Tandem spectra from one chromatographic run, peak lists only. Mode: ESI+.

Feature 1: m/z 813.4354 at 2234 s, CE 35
312.278:83|510.253:57|528.319:617|579.318:161|597.418:999|627.443:59|795.423:87

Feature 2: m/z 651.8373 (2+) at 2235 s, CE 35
244.165:213|440.341:62|552.500:52|561.903:168|570.789:187|602.088:105|603.031:54|606.316:116|626.337:88|633.524:73|635.123:57|637.846:116|640.995:77|813.772:165|814.998:112|843.514:53|863.414:82|879.609:90|897.464:187|901.645:55|1041.504:165|1059.631:999

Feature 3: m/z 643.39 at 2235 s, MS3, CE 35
284.164:237|365.131:72|369.272:105|397.211:532|468.389:196|478.362:270|496.306:999|625.345:97

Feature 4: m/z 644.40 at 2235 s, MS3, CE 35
284.138:199|285.155:126|365.118:63|370.198:156|397.281:272|398.321:436|451.274:63|468.284:58|469.273:184|478.316:55|479.341:245|496.336:329|497.370:999|626.475:177

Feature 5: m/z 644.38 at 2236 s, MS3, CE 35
284.158:136|285.136:73|365.150:50|366.118:68|370.256:76|397.221:284|398.330:397|469.415:190|478.348:49|479.424:344|496.379:266|497.395:999|626.350:164

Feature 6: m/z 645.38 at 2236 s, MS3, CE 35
284.251:77|285.136:76|365.162:63|367.144:59|370.355:63|397.369:220|398.261:199|399.383:418|450.327:48|451.304:56|469.395:87|470.269:98|477.903:54|478.551:52|479.836:52|480.441:110|496.442:364|497.337:322|498.322:999|627.224:180

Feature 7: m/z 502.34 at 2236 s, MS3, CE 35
211.149:294|268.168:245|274.348:74|292.298:92|327.323:109|337.194:349|355.189:682|415.195:122|466.220:65|484.409:999

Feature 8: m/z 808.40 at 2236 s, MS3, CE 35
225.232:171|280.809:350|307.482:590|321.199:209|434.128:636|484.302:837|502.254:184|518.636:197|535.403:537|580.689:486|581.593:317|592.694:223|597.587:178|633.515:201|644.535:249|676.465:248|694.985:577|721.151:226|734.613:603|773.332:367|790.521:999|791.702:289

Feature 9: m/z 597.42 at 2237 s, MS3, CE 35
341.209:44|369.207:124|387.099:93|437.245:46|466.133:61|490.341:51|498.401:77|500.110:45|508.111:111|551.440:49|561.407:48|569.384:178|579.371:999

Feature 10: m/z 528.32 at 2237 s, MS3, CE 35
211.062:109|215.110:53|216.999:303|250.320:72|268.171:105|300.267:102|312.209:999|318.177:896|510.335:454

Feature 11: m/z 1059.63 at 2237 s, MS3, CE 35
534.119:154|735.109:51|813.098:169|815.379:76|843.548:999|1023.240:55|1041.653:550

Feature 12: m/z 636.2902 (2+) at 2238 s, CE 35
212.140:91|422.226:102|440.131:187|478.287:159|513.418:317|522.322:56|565.312:173|604.237:161|618.631:244|622.289:762|627.378:128|650.344:520|707.324:312|794.450:357|814.513:70|832.465:999|923.508:102|1025.447:163|1026.350:73|1037.551:97|1043.614:90|1124.536:127

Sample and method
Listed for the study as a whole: food metagenome, blank sample
MS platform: LTQ-FT (Thermo Fisher Scientific)
This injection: food: Lactic acid bacteria beverages; organism: food metagenome
Title: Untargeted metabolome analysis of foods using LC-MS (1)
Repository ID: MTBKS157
